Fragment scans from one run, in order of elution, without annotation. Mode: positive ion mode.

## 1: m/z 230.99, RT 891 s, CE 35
peakList:
  146.85: 122
  158.89: 271
  168.91: 293
  183.91: 227
  184.90: 999
  186.93: 143
  202.85: 136
  212.24: 378
  212.99: 719
  214.08: 266

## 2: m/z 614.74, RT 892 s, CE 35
peakList:
  355.11: 297
  356.12: 393
  357.17: 278
  410.03: 87
  423.02: 192
  484.11: 268
  485.13: 999
  486.03: 169
  596.21: 197
  597.19: 117

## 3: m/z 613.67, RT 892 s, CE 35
peakList:
  355.11: 629
  356.15: 51
  466.15: 36
  484.09: 999
  485.13: 88
  595.15: 220
  596.10: 59

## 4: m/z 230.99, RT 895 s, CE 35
peakList:
  158.90: 235
  168.84: 276
  184.86: 999
  187.04: 172
  188.92: 213
  192.30: 96
  202.97: 97
  212.32: 363
  213.10: 569
  213.88: 140

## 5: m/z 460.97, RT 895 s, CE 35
peakList:
  248.99: 33
  268.91: 999
  342.21: 35
  348.90: 45
  370.86: 47
  416.32: 146
  417.28: 38
  425.18: 44
  442.35: 43
  443.07: 245

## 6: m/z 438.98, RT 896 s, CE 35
peakList:
  304.97: 39
  332.99: 68
  376.93: 59
  395.04: 65
  403.03: 102
  420.92: 999

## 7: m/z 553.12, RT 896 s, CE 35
peakList:
  403.55: 125
  418.82: 459
  420.43: 105
  448.92: 162
  455.05: 188
  463.87: 124
  486.15: 269
  493.17: 999
  514.73: 105
  534.91: 319

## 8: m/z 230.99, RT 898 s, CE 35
peakList:
  69.69: 474
  168.71: 301
  184.93: 687
  186.66: 362
  188.91: 964
  201.07: 287
  212.22: 297
  213.11: 999
  214.16: 456
  219.65: 654

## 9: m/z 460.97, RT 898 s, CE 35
peakList:
  213.11: 38
  268.91: 999
  342.16: 43
  416.30: 161
  443.04: 207

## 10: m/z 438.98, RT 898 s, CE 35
peakList:
  304.93: 31
  333.05: 73
  376.94: 49
  394.97: 51
  402.98: 98
  420.87: 999

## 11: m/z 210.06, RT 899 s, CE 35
peakList:
  174.83: 58
  192.80: 999

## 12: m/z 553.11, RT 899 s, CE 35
peakList:
  373.16: 159
  424.28: 106
  425.07: 94
  448.89: 164
  455.13: 157
  456.13: 122
  493.05: 999
  516.44: 137
  534.25: 221
  535.30: 152

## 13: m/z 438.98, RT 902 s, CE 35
peakList:
  305.01: 49
  333.03: 83
  376.97: 49
  393.93: 50
  395.01: 60
  403.04: 89
  420.91: 999

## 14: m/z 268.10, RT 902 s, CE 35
peakList:
  135.87: 999

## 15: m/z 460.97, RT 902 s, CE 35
peakList:
  268.91: 999
  349.10: 34
  370.84: 42
  416.23: 122
  417.18: 33
  442.36: 43
  443.10: 142

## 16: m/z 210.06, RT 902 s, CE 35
peakList:
  174.90: 56
  192.91: 999

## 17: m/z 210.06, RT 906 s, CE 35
peakList:
  174.93: 61
  192.87: 999

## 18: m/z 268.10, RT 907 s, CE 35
peakList:
  135.90: 999

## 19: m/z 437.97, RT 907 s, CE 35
peakList:
  393.95: 999
  420.02: 66

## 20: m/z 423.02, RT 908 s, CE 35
peakList:
  230.74: 53
  261.04: 36
  317.00: 86
  343.02: 63
  360.94: 105
  377.07: 31
  379.09: 45
  386.97: 47
  404.96: 999
  406.05: 37

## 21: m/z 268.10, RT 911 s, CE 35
peakList:
  135.94: 999

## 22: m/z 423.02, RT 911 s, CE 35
peakList:
  230.95: 59
  261.05: 46
  317.01: 78
  318.90: 39
  326.95: 40
  361.03: 65
  377.12: 78
  404.97: 999
  406.08: 32

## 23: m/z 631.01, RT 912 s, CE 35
peakList:
  421.05: 32
  438.96: 999

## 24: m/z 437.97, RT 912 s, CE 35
peakList:
  393.95: 999
  418.91: 34
  419.93: 73

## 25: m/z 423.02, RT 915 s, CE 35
peakList:
  230.86: 76
  236.90: 35
  316.95: 70
  342.06: 41
  360.92: 105
  405.02: 999

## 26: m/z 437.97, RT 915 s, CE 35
peakList:
  393.94: 999
  418.88: 32
  419.92: 67

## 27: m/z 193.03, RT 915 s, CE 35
peakList:
  146.88: 85
  174.84: 999

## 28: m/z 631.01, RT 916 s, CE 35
peakList:
  420.93: 32
  439.01: 999
  613.14: 47

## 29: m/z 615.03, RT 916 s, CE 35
peakList:
  405.02: 89
  423.00: 999

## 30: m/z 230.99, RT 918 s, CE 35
peakList:
  128.95: 121
  139.17: 110
  146.90: 436
  158.82: 98
  169.05: 106
  185.08: 999
  188.94: 503
  213.28: 281
  214.23: 125
  221.47: 135

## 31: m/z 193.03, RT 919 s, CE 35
peakList:
  146.91: 72
  174.82: 999

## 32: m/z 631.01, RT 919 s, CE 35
peakList:
  421.01: 41
  438.93: 999
  612.96: 46

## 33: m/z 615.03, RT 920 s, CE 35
peakList:
  405.03: 132
  422.95: 999

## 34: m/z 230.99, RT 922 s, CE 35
peakList:
  120.02: 201
  129.25: 211
  157.04: 368
  158.92: 594
  162.09: 382
  164.63: 804
  184.80: 211
  188.96: 999
  213.11: 576
  221.63: 674

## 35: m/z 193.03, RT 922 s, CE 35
peakList:
  146.83: 75
  174.84: 999

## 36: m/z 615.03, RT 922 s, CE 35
peakList:
  405.03: 138
  422.98: 999

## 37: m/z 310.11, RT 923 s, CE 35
peakList:
  117.87: 999
  181.02: 37
  213.26: 63
  214.05: 63
  292.02: 204

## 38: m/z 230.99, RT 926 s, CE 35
peakList:
  129.11: 240
  130.00: 284
  146.95: 265
  172.86: 421
  184.87: 270
  186.84: 259
  189.09: 630
  198.97: 198
  212.46: 999
  222.69: 412

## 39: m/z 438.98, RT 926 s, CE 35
peakList:
  305.01: 32
  332.99: 76
  376.95: 41
  393.94: 57
  395.05: 95
  403.00: 96
  420.91: 999

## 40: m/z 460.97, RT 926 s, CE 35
peakList:
  268.97: 999
  349.05: 31
  416.32: 132
  442.88: 127

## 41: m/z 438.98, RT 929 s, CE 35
peakList:
  304.92: 33
  332.91: 71
  376.90: 48
  393.92: 59
  394.95: 92
  402.87: 93
  420.86: 999

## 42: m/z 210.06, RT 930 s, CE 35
peakList:
  174.92: 64
  192.83: 999

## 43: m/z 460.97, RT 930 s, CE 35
peakList:
  268.97: 999
  348.87: 48
  416.25: 233
  442.33: 50
  443.06: 132

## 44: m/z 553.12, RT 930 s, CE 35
peakList:
  363.06: 125
  397.61: 106
  423.91: 167
  446.86: 102
  455.07: 268
  463.10: 148
  490.91: 153
  493.16: 999
  516.70: 103
  535.15: 155

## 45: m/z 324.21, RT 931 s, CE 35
peakList:
  212.10: 35
  268.08: 999

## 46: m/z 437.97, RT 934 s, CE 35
peakList:
  305.01: 33
  333.03: 83
  376.99: 57
  395.05: 110
  402.96: 102
  420.89: 999

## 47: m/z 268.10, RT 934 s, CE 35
peakList:
  135.88: 999

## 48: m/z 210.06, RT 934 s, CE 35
peakList:
  174.92: 62
  192.83: 999

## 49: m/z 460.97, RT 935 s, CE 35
peakList:
  268.99: 999
  349.06: 99
  416.42: 121
  442.83: 149

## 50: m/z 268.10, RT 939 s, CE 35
peakList:
  135.92: 999

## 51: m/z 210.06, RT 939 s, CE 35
peakList:
  174.95: 64
  192.82: 999

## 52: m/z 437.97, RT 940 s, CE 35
peakList:
  393.96: 999
  419.94: 37

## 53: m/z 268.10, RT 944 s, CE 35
peakList:
  135.89: 999

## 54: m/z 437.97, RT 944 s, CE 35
peakList:
  393.91: 999
  419.92: 61

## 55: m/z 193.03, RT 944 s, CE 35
peakList:
  146.79: 91
  174.82: 999

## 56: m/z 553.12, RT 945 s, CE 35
peakList:
  317.00: 260
  323.44: 241
  360.11: 197
  403.09: 444
  419.04: 260
  478.04: 240
  490.95: 185
  493.00: 999
  519.20: 196
  535.47: 358

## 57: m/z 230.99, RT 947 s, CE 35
peakList:
  157.17: 212
  158.90: 587
  184.99: 842
  188.99: 360
  198.00: 182
  202.98: 213
  205.09: 170
  213.00: 999
  214.08: 192
  230.99: 180

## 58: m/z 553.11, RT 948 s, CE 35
peakList:
  363.00: 114
  405.10: 199
  408.75: 222
  418.76: 88
  423.29: 112
  423.93: 94
  461.78: 151
  493.20: 999
  509.15: 148
  535.21: 161

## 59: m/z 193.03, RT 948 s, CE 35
peakList:
  146.83: 94
  174.91: 999

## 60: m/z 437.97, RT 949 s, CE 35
peakList:
  393.94: 999
  419.79: 48

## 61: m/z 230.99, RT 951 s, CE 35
peakList:
  129.87: 165
  158.83: 624
  184.03: 211
  185.00: 999
  188.96: 230
  201.01: 159
  203.05: 229
  212.21: 197
  213.08: 524
  214.04: 355

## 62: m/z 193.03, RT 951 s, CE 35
peakList:
  146.86: 103
  174.86: 999

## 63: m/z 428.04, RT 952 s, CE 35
peakList:
  135.89: 999
  297.94: 45
  299.12: 73
  348.13: 545
  410.08: 61

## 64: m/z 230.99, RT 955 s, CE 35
peakList:
  157.07: 211
  158.82: 776
  168.94: 204
  185.00: 999
  188.86: 266
  189.90: 366
  203.06: 302
  212.04: 293
  213.07: 557
  213.94: 552

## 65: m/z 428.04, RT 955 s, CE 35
peakList:
  135.87: 999
  298.20: 83
  299.16: 48
  330.06: 53
  337.63: 32
  348.10: 528
  409.33: 44
  410.05: 43

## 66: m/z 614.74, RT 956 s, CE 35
peakList:
  356.32: 688
  356.99: 220
  369.38: 428
  422.84: 365
  467.18: 214
  482.28: 327
  485.23: 999
  486.16: 792
  516.83: 408
  570.86: 361

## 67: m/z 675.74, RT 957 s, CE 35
peakList:
  247.28: 431
  391.27: 203
  427.87: 215
  483.01: 999
  483.90: 409
  512.83: 207
  541.24: 267
  548.21: 348
  570.24: 414
  658.05: 610

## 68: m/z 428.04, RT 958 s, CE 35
peakList:
  135.98: 999
  232.00: 33
  268.99: 34
  298.00: 50
  299.13: 66
  348.14: 402
  410.16: 39

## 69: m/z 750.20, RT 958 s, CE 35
peakList:
  254.03: 304
  407.97: 185
  575.76: 447
  578.88: 642
  630.48: 482
  633.34: 574
  651.43: 472
  660.69: 407
  707.82: 375
  732.56: 999

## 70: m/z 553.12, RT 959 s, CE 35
peakList:
  283.13: 417
  362.94: 309
  365.06: 727
  389.06: 298
  420.96: 999
  442.95: 339
  495.13: 683
  518.99: 509
  535.70: 283
  537.29: 447

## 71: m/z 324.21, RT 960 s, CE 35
peakList:
  268.10: 999

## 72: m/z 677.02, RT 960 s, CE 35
peakList:
  202.90: 189
  432.66: 97
  484.88: 342
  506.93: 108
  579.01: 999

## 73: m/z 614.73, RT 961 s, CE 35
peakList:
  307.18: 93
  355.12: 124
  356.19: 312
  370.23: 183
  392.21: 125
  423.06: 170
  485.31: 999
  511.16: 147
  514.90: 252
  596.71: 110

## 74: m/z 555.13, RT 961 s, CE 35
peakList:
  270.83: 405
  347.18: 443
  363.16: 362
  365.01: 423
  464.98: 426
  476.75: 571
  495.17: 999
  508.38: 408
  518.91: 390
  523.17: 601

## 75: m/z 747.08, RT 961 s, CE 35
peakList:
  474.20: 417
  503.07: 897
  551.35: 263
  552.92: 159
  557.19: 755
  606.02: 326
  630.05: 277
  648.77: 999
  659.72: 666
  685.87: 159

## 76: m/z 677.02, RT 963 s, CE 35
peakList:
  410.30: 112
  485.08: 307
  505.37: 479
  514.28: 152
  526.43: 165
  542.67: 498
  572.69: 232
  579.18: 999
  641.47: 283
  659.43: 375

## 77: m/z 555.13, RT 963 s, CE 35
peakList:
  237.94: 618
  389.01: 693
  402.86: 999
  420.58: 762
  456.86: 606
  465.58: 576
  495.09: 754
  510.10: 744
  518.97: 604
  537.13: 888

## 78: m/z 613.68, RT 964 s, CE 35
peakList:
  306.99: 74
  355.04: 675
  421.09: 213
  435.79: 76
  466.30: 85
  479.39: 132
  484.10: 999
  515.14: 290
  595.31: 139
  596.24: 96

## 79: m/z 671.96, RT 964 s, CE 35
peakList:
  408.24: 133
  479.41: 99
  480.06: 204
  508.07: 417
  530.94: 373
  537.78: 999
  542.87: 178
  573.87: 550
  575.26: 237
  635.61: 288

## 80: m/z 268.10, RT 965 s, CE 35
peakList:
  135.91: 999

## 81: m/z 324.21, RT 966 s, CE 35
peakList:
  212.04: 40
  268.12: 999

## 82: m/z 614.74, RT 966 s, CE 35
peakList:
  355.04: 423
  356.15: 303
  357.06: 265
  479.24: 368
  483.08: 350
  485.16: 999
  510.30: 359
  570.81: 569
  596.27: 626
  597.29: 403

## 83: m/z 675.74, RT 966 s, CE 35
peakList:
  475.99: 414
  482.13: 470
  484.32: 520
  498.13: 642
  541.09: 710
  577.04: 999
  587.66: 287
  631.89: 286
  647.70: 326

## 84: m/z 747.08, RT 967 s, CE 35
peakList:
  332.97: 560
  554.61: 848
  594.82: 999
  612.87: 482
  617.02: 611
  620.78: 386
  642.94: 730
  655.90: 248
  656.89: 215
  727.90: 314

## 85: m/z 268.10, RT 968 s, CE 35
peakList:
  135.89: 999

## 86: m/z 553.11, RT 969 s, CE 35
peakList:
  210.78: 137
  363.13: 700
  387.41: 154
  419.12: 168
  454.93: 222
  462.91: 386
  464.27: 310
  492.54: 292
  493.22: 999
  511.37: 120

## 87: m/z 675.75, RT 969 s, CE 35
peakList:
  449.62: 183
  483.12: 887
  499.37: 216
  540.55: 999
  542.30: 431
  577.39: 276
  590.87: 402
  629.87: 140
  657.27: 167
  658.40: 130

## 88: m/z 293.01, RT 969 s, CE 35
peakList:
  176.80: 109
  202.96: 419
  246.82: 999
  274.87: 280

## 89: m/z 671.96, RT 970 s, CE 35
peakList:
  455.07: 388
  466.10: 660
  495.77: 999
  523.73: 537
  537.21: 517
  538.06: 726
  556.04: 429
  573.67: 531
  574.50: 576
  581.57: 675

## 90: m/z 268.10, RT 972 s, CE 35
peakList:
  135.89: 999

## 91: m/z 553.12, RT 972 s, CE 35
peakList:
  244.26: 156
  308.68: 346
  363.13: 172
  386.88: 228
  419.15: 286
  420.84: 370
  493.09: 999
  509.99: 253
  521.10: 191
  534.93: 362

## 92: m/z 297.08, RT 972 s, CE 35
peakList:
  279.10: 39
  281.03: 999

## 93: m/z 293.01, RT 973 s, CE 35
peakList:
  176.90: 132
  202.85: 432
  230.82: 34
  246.85: 999
  275.01: 254

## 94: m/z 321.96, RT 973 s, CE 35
peakList:
  192.99: 33
  277.90: 999

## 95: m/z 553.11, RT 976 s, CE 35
peakList:
  365.18: 138
  403.11: 209
  419.05: 194
  448.96: 156
  454.88: 476
  491.13: 137
  493.25: 999
  495.56: 141
  508.83: 145
  535.33: 528

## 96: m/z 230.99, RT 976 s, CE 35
peakList:
  127.06: 85
  158.83: 393
  168.94: 180
  183.84: 143
  184.93: 999
  188.89: 270
  189.89: 100
  202.98: 150
  212.96: 624
  214.01: 272

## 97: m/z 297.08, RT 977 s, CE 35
peakList:
  279.17: 52
  281.03: 999

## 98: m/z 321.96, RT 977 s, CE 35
peakList:
  192.97: 40
  277.97: 999

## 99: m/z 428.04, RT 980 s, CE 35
peakList:
  135.88: 999
  232.12: 46
  299.15: 45
  330.26: 47
  348.06: 491
  409.52: 82

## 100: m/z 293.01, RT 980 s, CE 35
peakList:
  176.79: 125
  202.98: 508
  246.85: 999
  274.98: 274

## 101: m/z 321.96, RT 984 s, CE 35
peakList:
  277.98: 999

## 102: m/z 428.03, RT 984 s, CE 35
peakList:
  135.87: 999
  184.93: 32
  231.99: 39
  269.08: 36
  299.08: 78
  315.03: 32
  330.04: 41
  348.01: 662
  409.87: 43
  421.36: 31

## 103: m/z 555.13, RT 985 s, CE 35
peakList:
  420.94: 721
  426.19: 483
  457.05: 635
  464.93: 661
  475.18: 565
  479.09: 386
  487.53: 593
  523.33: 476
  524.98: 375
  537.29: 999

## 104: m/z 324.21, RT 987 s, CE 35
peakList:
  212.09: 37
  268.11: 999

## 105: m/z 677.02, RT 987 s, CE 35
peakList:
  432.79: 471
  462.97: 464
  542.77: 999
  544.36: 349
  578.96: 527
  587.03: 616
  632.57: 107
  634.41: 203
  658.43: 659

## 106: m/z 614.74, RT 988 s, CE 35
peakList:
  357.19: 532
  473.08: 454
  480.21: 373
  480.87: 407
  485.23: 999
  486.30: 292
  505.33: 307
  551.93: 285
  570.93: 290
  596.53: 298

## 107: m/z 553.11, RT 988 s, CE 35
peakList:
  363.02: 137
  365.08: 999
  397.51: 184
  421.03: 750
  456.89: 575
  479.30: 144
  511.15: 312
  534.93: 183
  537.27: 898
  545.22: 497

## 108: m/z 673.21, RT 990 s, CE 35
peakList:
  300.93: 683
  316.91: 344
  356.78: 225
  419.46: 363
  488.86: 999
  507.66: 420
  540.75: 399
  544.23: 251
  574.94: 245
  655.14: 819

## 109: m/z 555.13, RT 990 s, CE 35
peakList:
  365.01: 514
  387.52: 274
  421.15: 702
  422.99: 271
  426.03: 410
  450.97: 515
  494.93: 395
  518.11: 277
  537.18: 999
  538.43: 317

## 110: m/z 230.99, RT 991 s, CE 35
peakList:
  158.84: 561
  168.94: 539
  183.93: 185
  184.99: 999
  186.92: 262
  189.01: 242
  202.98: 296
  212.05: 139
  213.00: 783
  214.12: 617

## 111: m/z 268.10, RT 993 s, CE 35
peakList:
  135.91: 999

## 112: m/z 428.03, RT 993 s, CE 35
peakList:
  135.98: 999
  232.06: 39
  296.26: 33
  297.94: 65
  298.86: 54
  315.21: 50
  330.16: 53
  348.11: 562

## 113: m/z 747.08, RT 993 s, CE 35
peakList:
  404.30: 87
  404.91: 179
  463.90: 999
  554.90: 192
  606.60: 156
  611.72: 359
  612.86: 262
  613.75: 319
  649.03: 239
  700.68: 86

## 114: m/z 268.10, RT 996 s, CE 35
peakList:
  135.89: 999

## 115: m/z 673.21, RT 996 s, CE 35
peakList:
  331.08: 132
  345.90: 166
  461.11: 132
  479.35: 611
  512.77: 94
  539.07: 999
  543.86: 655
  575.82: 155
  583.05: 196
  651.38: 758

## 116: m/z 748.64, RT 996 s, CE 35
peakList:
  437.28: 408
  504.09: 319
  538.74: 222
  556.96: 406
  606.23: 255
  613.59: 546
  629.84: 350
  649.97: 999
  651.15: 253
  657.61: 201

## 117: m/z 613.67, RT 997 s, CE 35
peakList:
  271.10: 72
  355.10: 999
  366.80: 108
  390.00: 74
  467.15: 149
  484.12: 663
  496.40: 69
  516.17: 444
  566.95: 71
  595.42: 148

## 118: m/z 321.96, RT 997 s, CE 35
peakList:
  175.99: 66
  188.92: 54
  192.86: 153
  206.05: 53
  232.96: 339
  260.94: 999
  276.87: 370
  279.00: 409
  286.97: 372
  304.86: 830

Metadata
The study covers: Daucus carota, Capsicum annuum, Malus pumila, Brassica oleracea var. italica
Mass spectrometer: LTQ-FT (Thermo Fisher Scientific)
Sample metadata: organism: Spinacia oleracea; isolate: KDRI2022_SE62_KP013; tissue: shoot
Study: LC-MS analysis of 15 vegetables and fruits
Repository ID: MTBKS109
